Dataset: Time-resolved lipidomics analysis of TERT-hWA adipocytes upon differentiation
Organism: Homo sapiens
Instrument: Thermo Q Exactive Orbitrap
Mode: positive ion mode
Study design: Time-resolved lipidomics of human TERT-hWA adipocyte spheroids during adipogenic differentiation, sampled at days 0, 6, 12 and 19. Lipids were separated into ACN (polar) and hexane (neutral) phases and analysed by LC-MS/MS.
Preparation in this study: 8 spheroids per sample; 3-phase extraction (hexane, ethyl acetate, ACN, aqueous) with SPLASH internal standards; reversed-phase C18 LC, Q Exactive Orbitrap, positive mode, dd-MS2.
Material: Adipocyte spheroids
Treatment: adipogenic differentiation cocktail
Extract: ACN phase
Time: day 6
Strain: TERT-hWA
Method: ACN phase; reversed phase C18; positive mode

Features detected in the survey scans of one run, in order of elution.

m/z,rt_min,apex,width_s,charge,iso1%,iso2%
612.5048,5.32,1.5e5,11,-,-,-
251.2006,5.32,4.1e4,120,-,-,-
399.2664,5.32,3.5e4,56,-,-,-
302.2328,5.32,2.9e4,13,-,-,-
365.2665,5.32,2.8e4,21,-,-,-
494.8298,5.36,1.0e5,449,-,-,-
373.0695,5.36,3.7e4,121,-,-,-
568.4786,5.41,1.2e5,13,-,-,-
374.3268,5.41,5.7e4,110,-,-,-
585.4769,5.45,3.2e4,24,-,-,-
524.4523,5.49,1.4e5,16,-,-,-
406.3521,5.49,5.7e4,94,-,-,-
261.1487,5.49,4.7e4,45,-,-,-
538.8002,5.49,3.4e4,121,-,-,-
427.8468,5.49,2.9e4,24,-,-,-
320.2434,5.49,2.8e4,24,-,-,-
328.3210,5.54,1.0e5,38,-,-,-
798.5906,5.54,5.2e4,22,-,-,-
362.3266,5.54,5.0e4,102,-,-,-
620.7759,5.54,4.3e4,292,-,-,-
691.4185,5.54,3.0e4,21,-,-,-
464.3945,5.58,4.2e4,56,-,-,-
294.2642,5.58,3.8e4,134,-,-,-
298.3469,5.58,3.6e4,16,-,-,-
357.3002,5.58,3.4e4,51,-,-,-
413.3039,5.58,3.1e4,32,-,-,-
480.4264,5.63,1.4e5,11,-,-,-
391.3111,5.63,1.2e5,67,1,28,-
391.3058,5.63,1.0e5,43,-,-,-
871.5619,5.63,8.0e4,46,-,-,-
819.5171,5.63,6.4e4,30,-,-,-
375.3473,5.63,4.5e4,14,-,-,-
524.3950,5.63,4.2e4,24,-,-,-
449.3380,5.63,3.6e4,27,-,-,-
358.8542,5.67,1.4e5,503,-,-,-
413.2380,5.67,8.3e4,67,-,-,-
481.2542,5.67,4.8e4,54,-,-,-
495.8340,5.67,3.5e4,83,-,-,-
307.8570,5.67,3.3e4,57,-,-,-
322.2952,5.67,3.2e4,24,-,-,-
486.7977,5.67,3.2e4,268,-,-,-
436.3114,5.72,1.4e5,59,-,-,-
436.3177,5.72,1.0e5,64,-,-,-
391.2636,5.72,9.6e4,64,-,-,-
334.2226,5.72,7.0e4,953,-,-,-
478.3531,5.72,6.6e4,80,-,-,-
310.3105,5.72,6.4e4,22,-,-,-
473.3223,5.72,6.1e4,94,-,-,-
276.8787,5.72,5.1e4,348,-,-,-
496.8269,5.72,4.9e4,297,-,-,-
436.3027,5.72,4.8e4,24,-,-,-
502.4106,5.72,3.6e4,27,-,-,-
504.8591,5.76,1.4e5,424,-,-,-
436.4000,5.76,1.3e5,16,-,-,-
413.2437,5.76,5.6e4,75,-,-,-
269.0745,5.76,5.5e4,532,-,-,-
391.2506,5.76,5.1e4,75,-,-,-
330.2638,5.76,3.9e4,30,-,-,-
557.4456,5.76,3.4e4,41,-,-,-
323.1895,5.76,2.7e4,19,-,-,-
688.7622,5.76,2.7e4,59,-,-,-
472.4362,5.81,1.4e5,14,-,-,-
444.4048,5.81,1.3e5,14,-,-,-
461.3639,5.81,9.4e4,16,-,-,-
458.4206,5.81,9.2e4,11,-,-,-
576.8451,5.81,4.3e4,70,-,-,-
470.8124,5.81,3.7e4,265,-,-,-
606.7877,5.81,3.3e4,123,-,-,-
381.3408,5.81,3.1e4,46,-,-,-
330.2280,5.81,3.1e4,30,-,-,-
420.3687,5.86,1.0e5,70,-,-,-
430.3896,5.86,1.0e5,16,-,-,-
405.3001,5.86,7.2e4,57,-,-,-
536.8032,5.86,4.3e4,230,-,-,-
418.8101,5.90,3.5e4,104,-,-,-
564.8140,5.90,3.3e4,40,-,-,-
283.2260,5.90,3.2e4,35,-,-,-
572.8470,5.95,1.0e5,372,-,-,-
360.8507,5.95,5.3e4,494,-,-,-
592.4031,5.95,5.1e4,35,-,-,-
427.2824,5.95,4.7e4,49,-,-,-
461.3091,5.95,4.6e4,43,-,-,-
298.3107,5.95,4.2e4,14,-,-,-
1131.6184,5.95,4.2e4,11,-,-,-
286.2743,5.95,3.4e4,113,-,-,-
478.3361,5.99,1.3e5,51,-,-,-
1110.6860,5.99,4.0e4,11,-,-,-
604.7905,5.99,3.5e4,110,-,-,-
352.1030,5.99,3.4e4,51,-,-,-
374.2539,5.99,2.9e4,19,-,-,-
272.9444,5.99,2.9e4,19,-,-,-
350.9873,5.99,2.8e4,32,-,-,-
616.8163,6.04,6.5e4,364,-,-,-
478.4104,6.04,6.2e4,59,-,-,-
583.2952,6.04,4.6e4,51,-,-,-
566.1766,6.04,4.1e4,16,-,-,-
472.4887,6.04,3.7e4,19,-,-,-
546.4075,6.08,1.1e5,57,-,-,-
522.3114,6.08,9.0e4,49,-,-,-
371.1014,6.08,6.2e4,22,-,-,-
